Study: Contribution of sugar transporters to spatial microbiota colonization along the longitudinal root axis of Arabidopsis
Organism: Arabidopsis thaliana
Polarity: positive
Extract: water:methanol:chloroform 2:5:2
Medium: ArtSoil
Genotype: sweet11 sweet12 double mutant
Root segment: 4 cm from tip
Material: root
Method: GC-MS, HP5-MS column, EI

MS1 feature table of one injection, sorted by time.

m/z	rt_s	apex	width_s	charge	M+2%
116.0	1080	2.7e3	2	-	-
144.1	1080	2.2e3	2	-	-
132.0	1080	1.9e3	2	-	-
282.1	1080	3.0e3	3	-	-
285.2	1081	2.2e3	2	-	-
205.0	1081	1.7e3	3	-	-
417.1	1081	1.7e3	1	1	23
387.1	1083	3.4e3	2	1	23
299.0	1083	3.4e3	2	1	-
85.0	1085	2.5e3	2	-	-
71.1	1085	3.5e3	2	-	-
129.0	1087	3.7e3	2	-	-
204.0	1090	3.5e3	2	-	-
239.1	1092	3.4e3	2	1	-
177.9	1094	1.7e3	2	-	-
193.0	1094	1.0e4	2	1	13
249.0	1094	9.6e3	2	-	-
117.0	1094	9.0e3	2	-	-
87.0	1094	6.1e3	2	-	-
219.1	1094	6.0e3	2	-	-
491.1	1094	5.7e3	2	1	19
103.0	1094	4.7e3	3	-	-
132.0	1094	4.3e3	2	-	-
263.0	1094	3.6e3	2	-	-
474.0	1094	3.4e3	2	-	-
85.0	1094	2.4e3	2	-	-
178.9	1094	2.1e3	2	-	-
373.1	1094	1.9e3	1	1	-
312.9	1094	1.8e3	2	1	-
155.0	1094	1.8e3	2	-	-
547.1	1094	1.8e3	2	-	-
246.9	1094	1.7e3	2	1	-
264.0	1094	1.7e3	1	-	-
145.1	1094	1.7e4	1	-	-
459.0	1094	1.4e4	2	-	-
413.1	1094	1.2e4	2	-	-
535.1	1094	1.1e4	2	-	-
385.0	1094	9.6e3	2	-	-
206.1	1094	9.2e3	2	-	-
251.0	1094	9.0e3	2	1	-
340.1	1094	8.3e3	2	-	-
487.1	1094	7.9e3	2	1	-
460.0	1094	7.6e3	2	-	-
477.0	1094	7.3e3	2	1	19
353.1	1094	7.3e3	2	-	-
323.0	1094	7.0e3	2	1	-
192.0	1094	6.7e3	2	-	-
533.0	1094	6.5e3	2	1	-
536.0	1094	6.4e3	2	-	-
414.1	1094	5.6e3	2	-	-
96.0	1094	5.1e3	3	-	-
383.0	1094	5.1e3	2	1	-
386.9	1094	5.0e3	2	1	26
235.0	1094	4.6e3	2	1	-
595.0	1094	4.6e3	1	1	-
385.9	1094	4.4e3	2	-	-
163.0	1094	4.3e3	2	-	-
537.0	1094	4.3e3	2	1	16
177.0	1094	4.1e3	2	-	-
549.1	1094	3.7e3	2	1	-
577.2	1094	3.7e3	1	1	-
189.0	1094	3.6e3	2	-	-
443.1	1094	3.6e3	2	1	-
225.0	1094	3.4e3	2	1	11
161.0	1094	3.3e3	2	-	-
310.9	1094	3.2e3	2	-	-
397.0	1094	3.1e3	2	-	-
299.0	1094	2.9e3	3	1	-
250.0	1094	2.9e3	2	-	-
119.0	1094	2.8e3	2	-	-
593.0	1094	2.7e3	2	1	-
445.0	1094	2.6e3	1	1	-
579.1	1094	2.5e3	2	1	-
203.0	1094	2.4e3	2	-	-
254.0	1094	2.1e3	2	-	-
520.9	1094	2.1e3	2	1	-
517.0	1094	2.0e3	2	1	-
237.0	1094	1.9e3	1	-	-
97.0	1094	1.8e3	8	-	-
117.9	1094	1.8e3	2	-	-
421.1	1094	1.7e3	3	-	-
89.0	1094	1.7e3	2	-	-
473.0	1095	6.5e3	2	-	-
563.1	1095	5.8e3	1	1	-
331.1	1095	4.6e3	2	1	-
253.0	1095	4.3e3	3	-	-
519.0	1095	4.2e3	2	1	-
565.1	1095	2.6e3	1	1	23
457.0	1095	2.5e3	2	-	-
427.1	1095	2.1e3	2	-	-
155.9	1095	1.9e3	2	-	-
597.0	1095	1.8e3	2	1	20
305.1	1095	1.8e3	2	-	-
293.0	1095	1.7e3	2	-	-
204.1	1095	3.5e3	3	-	-
307.1	1095	2.4e3	2	1	-
218.1	1095	2.3e3	3	-	-
259.0	1095	2.1e3	2	-	-
115.0	1095	1.7e3	4	-	-
262.0	1095	1.7e3	2	-	-
